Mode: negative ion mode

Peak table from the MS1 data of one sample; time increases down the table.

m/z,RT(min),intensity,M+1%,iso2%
335.027,8.58,2.2e5,-,-
297.023,8.58,1.5e5,-,-
289.021,8.58,1.4e5,-,-
390.037,8.58,1.3e5,-,-
423.040,8.58,1.3e5,-,-
361.023,8.58,1.2e5,-,-
145.026,8.60,5.6e5,-,-
134.046,8.60,4.8e5,-,-
179.020,8.60,3.1e5,-,-
336.058,8.60,2.6e5,-,-
160.025,8.60,2.5e5,-,-
305.033,8.60,2.0e5,-,-
247.046,8.60,1.7e5,-,-
332.044,8.60,1.3e5,-,-
381.049,8.60,1.2e5,-,-
307.853,8.60,1.2e5,-,-
276.073,8.60,1.0e5,-,-
315.018,8.60,1.0e5,-,-
396.080,8.60,9.9e4,-,-
144.997,8.63,5.6e5,-,-
319.032,8.63,3.0e5,-,-
112.986,8.63,2.7e5,-,-
371.047,8.63,2.7e5,-,-
160.842,8.63,2.6e5,-,-
594.114,8.63,1.6e5,-,-
317.016,8.63,1.5e5,-,-
398.059,8.63,1.3e5,-,-
318.048,8.63,1.1e5,-,-
373.027,8.63,8.7e4,-,-
227.016,8.63,8.6e4,-,-
245.007,8.63,8.5e4,-,-
274.058,8.63,8.3e4,-,-
441.050,8.63,7.7e4,-,-
383.030,8.63,7.3e4,-,-
127.999,8.65,2.0e5,-,-
192.989,8.65,1.8e5,-,-
157.051,8.65,1.4e5,-,-
278.042,8.65,1.4e5,-,-
282.061,8.65,1.3e5,-,-
321.064,8.65,1.1e5,-,-
323.009,8.65,1.1e5,-,-
244.047,8.65,9.9e4,-,-
322.059,8.65,8.6e4,-,-
333.063,8.65,8.5e4,-,-
343.030,8.65,8.1e4,-,-
401.110,8.65,8.0e4,-,-
456.064,8.65,7.7e4,-,-
262.064,8.65,6.6e4,-,-
277.038,8.65,6.1e4,-,-
275.041,8.68,5.0e5,-,-
145.063,8.68,4.3e5,-,-
123.062,8.68,3.7e5,-,-
102.020,8.68,2.7e5,-,-
135.046,8.68,2.2e5,-,-
439.090,8.68,1.5e5,-,-
364.107,8.68,1.2e5,-,-
438.053,8.68,1.1e5,-,-
273.073,8.68,1.0e5,-,-
277.145,8.68,9.2e4,-,-
405.030,8.68,8.9e4,-,-
315.021,8.68,6.4e4,-,-
365.084,8.68,6.4e4,-,-
364.051,8.68,6.2e4,-,-
254.970,8.68,5.7e4,-,-
241.218,8.68,5.4e4,-,-
278.071,8.70,6.1e4,-,-
154.062,8.70,5.5e5,-,-
135.073,8.70,4.9e5,-,-
135.037,8.70,4.9e5,-,-
278.930,8.70,2.6e5,6,-
74.025,8.70,2.0e5,-,-
391.002,8.70,1.8e5,-,-
293.050,8.70,1.7e5,-,-
135.014,8.70,1.6e5,-,-
318.036,8.70,1.0e5,-,-
309.071,8.70,7.0e4,-,-
261.026,8.70,6.6e4,-,-
247.030,8.70,6.2e4,-,-
290.089,8.70,5.9e4,-,-
233.012,8.70,5.5e4,-,-
339.058,8.70,5.3e4,-,-
373.062,8.70,5.1e4,-,-
330.980,8.70,4.9e4,-,-
344.045,8.70,4.9e4,-,-
279.037,8.73,4.9e5,-,-
271.067,8.73,4.5e5,-,-
323.063,8.73,4.0e5,-,-
279.041,8.73,3.5e5,-,-
344.079,8.73,2.3e5,-,-
279.074,8.73,2.1e5,-,-
295.013,8.73,1.6e5,-,-
402.118,8.73,1.6e5,-,-
161.026,8.73,1.5e5,-,-
297.047,8.73,1.5e5,-,-
143.072,8.73,1.1e5,-,-
172.949,8.73,1.0e5,-,-
309.096,8.73,9.9e4,-,-
420.129,8.73,7.9e4,-,-
101.061,8.73,7.4e4,-,-
237.062,8.73,6.6e4,-,-
346.119,8.73,6.6e4,-,-
310.078,8.73,6.2e4,-,-
337.089,8.73,6.1e4,-,-
408.097,8.73,6.1e4,-,-
430.113,8.73,5.8e4,-,-
431.051,8.73,5.6e4,-,-
320.031,8.73,5.6e4,-,-
409.100,8.73,5.6e4,-,-
438.095,8.73,5.6e4,-,-
359.072,8.73,5.6e4,-,-
467.086,8.73,5.4e4,-,-
441.089,8.73,4.7e4,-,-
285.025,8.73,4.7e4,-,-
278.088,8.73,4.5e4,-,-
392.134,8.74,3.4e5,26,-
256.096,8.74,2.8e5,18,-
341.020,8.74,1.0e5,-,-
411.090,8.74,9.7e4,-,-
369.014,8.74,9.5e4,-,-
263.058,8.74,8.8e4,-,-
277.935,8.74,6.0e4,-,-
316.061,8.74,5.9e4,-,-
351.003,8.74,5.1e4,-,-
141.031,8.75,5.0e5,-,-
308.099,8.75,4.0e5,13,-
154.015,8.75,2.3e5,-,-
197.022,8.75,2.0e5,-,-
393.079,8.75,1.7e5,-,-
231.051,8.75,1.5e5,-,-
239.004,8.75,1.5e5,-,-
165.029,8.75,1.5e5,-,-
441.070,8.75,1.4e5,-,-
132.868,8.75,1.3e5,-,-
80.965,8.75,1.3e5,-,-
316.118,8.75,1.1e5,-,-
357.032,8.75,1.1e5,-,-
466.134,8.75,9.5e4,14,-
293.176,8.75,7.8e4,-,-
323.080,8.75,5.8e4,-,-
231.063,8.75,5.6e4,-,-
237.004,8.75,5.2e4,-,-
278.177,8.75,4.3e4,-,-
448.123,8.77,1.7e5,12,-
98.025,8.77,1.6e5,-,-
279.173,8.77,1.4e5,-,-
144.002,8.77,1.2e5,-,-
179.056,8.77,1.0e5,-,-
254.971,8.77,7.4e4,-,-
173.069,8.77,6.2e4,-,-
166.055,8.80,3.7e5,-,-
177.041,8.80,1.7e5,-,-
143.035,8.80,1.2e5,-,-
283.265,8.80,1.2e5,-,-
375.087,8.80,1.1e5,-,-
123.902,8.80,1.0e5,-,-
326.074,8.80,9.8e4,-,-
144.997,8.80,9.5e4,-,-
118.023,8.80,7.7e4,-,-
344.980,8.80,7.4e4,-,-
324.066,8.80,7.3e4,-,-
291.084,8.80,6.4e4,-,-
153.019,8.80,6.0e4,-,-
440.073,8.80,5.6e4,-,-
332.076,8.80,5.5e4,-,-
287.040,8.80,5.1e4,-,-
233.155,8.80,5.1e4,-,-
320.101,8.80,4.7e4,-,-
234.062,8.80,4.5e4,-,-
350.077,8.80,4.2e4,-,-
343.035,8.82,7.9e4,-,-
88.041,8.82,3.0e5,-,-
92.048,8.82,2.4e5,-,-
101.005,8.82,1.3e5,-,-
215.056,8.82,1.0e5,-,-
155.035,8.82,9.3e4,-,-
246.020,8.82,6.1e4,-,-
500.126,8.82,6.0e4,-,-
280.983,8.82,5.2e4,-,-
262.065,8.82,5.2e4,-,-
422.144,8.82,4.8e4,-,-
379.051,8.82,4.7e4,-,-
294.084,8.82,4.6e4,-,-
378.087,8.82,4.5e4,23,-
612.157,8.82,4.4e4,-,-
316.982,8.82,4.2e4,-,-
367.070,8.85,1.1e5,34,-
336.063,8.85,1.0e5,-,-
191.039,8.85,9.9e4,-,-
353.038,8.85,9.0e4,-,-
402.061,8.85,7.3e4,-,-
171.030,8.85,6.8e4,-,-
259.046,8.85,5.3e4,-,-
277.038,8.85,5.1e4,-,-
412.079,8.85,4.8e4,-,-
361.070,8.85,4.3e4,-,-
357.068,8.87,2.1e5,19,-
387.079,8.87,7.4e4,-,-
337.058,8.87,4.5e5,14,-
331.073,8.87,3.1e5,-,-
321.028,8.87,1.4e5,18,-
